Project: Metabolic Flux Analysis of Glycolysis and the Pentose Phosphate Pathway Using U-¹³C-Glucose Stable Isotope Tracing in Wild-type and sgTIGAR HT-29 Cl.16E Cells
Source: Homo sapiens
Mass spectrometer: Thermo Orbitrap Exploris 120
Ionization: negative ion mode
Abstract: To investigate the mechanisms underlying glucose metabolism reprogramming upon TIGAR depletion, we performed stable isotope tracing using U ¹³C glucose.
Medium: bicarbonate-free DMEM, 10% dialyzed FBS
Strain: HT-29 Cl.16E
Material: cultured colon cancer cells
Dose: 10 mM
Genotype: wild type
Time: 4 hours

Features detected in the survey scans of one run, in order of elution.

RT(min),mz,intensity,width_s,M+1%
0.57,171.0598,6.0e5,2,-
0.57,171.1027,3.2e5,3,-
0.57,667.1903,3.0e5,1,-
0.57,112.9856,7.2e5,2,-
0.57,273.0163,2.0e5,2,-
0.58,201.0255,4.4e5,52,17
0.58,154.9474,2.0e5,61,-
0.59,112.9856,1.1e6,2,-
0.59,188.9863,4.1e5,2,-
0.60,143.9157,1.9e5,15,-
0.63,158.9391,2.1e5,32,-
0.77,115.0765,2.3e5,7,-
0.81,101.0608,3.1e5,16,-
0.81,182.0459,4.5e5,6,10
0.81,143.9915,2.9e5,18,-
0.82,119.9470,2.6e5,14,-
0.82,371.0594,3.3e5,14,25
0.84,111.0200,2.6e5,4,-
0.86,168.9894,8.1e5,2,-
0.86,146.9084,1.9e5,2,-
0.87,214.0333,5.0e5,8,-
0.88,168.9894,7.8e5,5,-
0.88,211.0588,3.2e5,7,10
0.89,165.0782,2.6e5,6,-
0.90,149.0608,2.4e5,8,14
0.91,143.9915,2.9e5,3,-
0.91,119.9470,3.0e5,8,-
0.93,80.9652,1.9e5,3,-
0.94,150.0561,1.3e6,1,-
0.94,166.0510,6.1e5,1,-
0.95,143.9914,3.1e5,2,-
0.95,138.0561,3.1e5,2,-
0.96,85.0043,3.5e5,2,-
0.97,119.9470,3.1e5,2,-
0.98,122.0612,3.4e5,5,-
0.98,168.9894,7.8e5,2,-
0.99,138.0561,3.9e5,2,-
1.00,116.9286,7.7e5,17,-
1.00,143.9915,3.6e5,3,-
1.00,168.9894,7.5e5,1,-
1.01,273.1708,1.8e5,14,-
1.03,119.9470,3.2e5,3,-
1.05,183.0662,8.6e5,1,-
1.05,168.9894,7.9e5,2,-
1.07,101.0608,9.4e5,2,-
1.08,85.0043,4.0e5,9,-
1.08,438.0265,3.9e5,10,21
1.09,168.9894,8.0e5,2,-
1.09,290.0258,2.1e5,4,12
1.10,375.0308,6.0e5,10,24
1.10,268.0439,5.2e5,5,12
1.10,287.0513,2.8e5,5,14
1.10,101.0608,1.1e6,2,7
1.10,139.0765,7.5e5,4,10
1.12,119.9470,3.3e5,3,-
1.12,457.0340,2.1e5,10,-
1.13,112.0517,3.5e5,2,-
1.15,143.9915,3.4e5,8,-
1.15,168.9894,8.1e5,1,-
1.16,115.0401,2.1e5,6,-
1.19,112.0517,3.4e5,10,-
1.20,168.9894,7.5e5,2,-
1.22,168.9894,7.6e5,1,-
1.22,134.0473,7.4e5,4,16
1.22,119.9470,3.3e5,5,-
1.23,143.9915,3.8e5,5,-
1.23,134.0473,7.7e5,2,-
1.25,266.0895,2.3e5,6,-
1.25,143.9915,3.9e5,2,-
1.27,168.9894,7.4e5,2,-
1.29,85.0043,2.6e5,3,-
1.30,248.0234,3.1e5,4,10
1.31,126.9051,2.0e5,3,-
1.32,524.2996,2.4e5,41,-
1.32,143.9915,3.9e5,2,-
1.33,119.9470,3.4e5,7,-
1.33,85.0043,5.1e5,3,-
1.34,211.8826,2.8e5,2,-
1.35,126.9051,1.9e6,2,-
1.35,522.2838,4.4e5,43,-
1.37,141.0170,1.9e6,2,-
1.37,168.9894,7.1e5,3,-
1.38,143.9915,3.9e5,2,-
1.38,598.3081,2.1e5,34,-
1.38,599.3212,2.0e5,31,-
1.40,116.9286,6.1e5,8,-
1.41,243.0623,5.0e5,5,11
1.42,168.9894,6.5e5,2,-
1.42,116.9286,5.9e5,3,-
1.43,597.3046,6.4e5,38,-
1.45,168.9894,7.0e5,4,-
1.45,172.9579,1.9e5,62,-
1.46,119.9470,2.8e5,2,-
1.46,305.0231,3.6e5,37,-
1.46,121.0295,7.0e5,3,-
1.46,116.9286,6.3e5,7,-
1.46,223.0202,2.3e5,39,6
1.47,112.0517,9.5e5,5,5
1.48,192.0666,1.8e5,5,-
1.48,387.0262,1.8e5,31,17
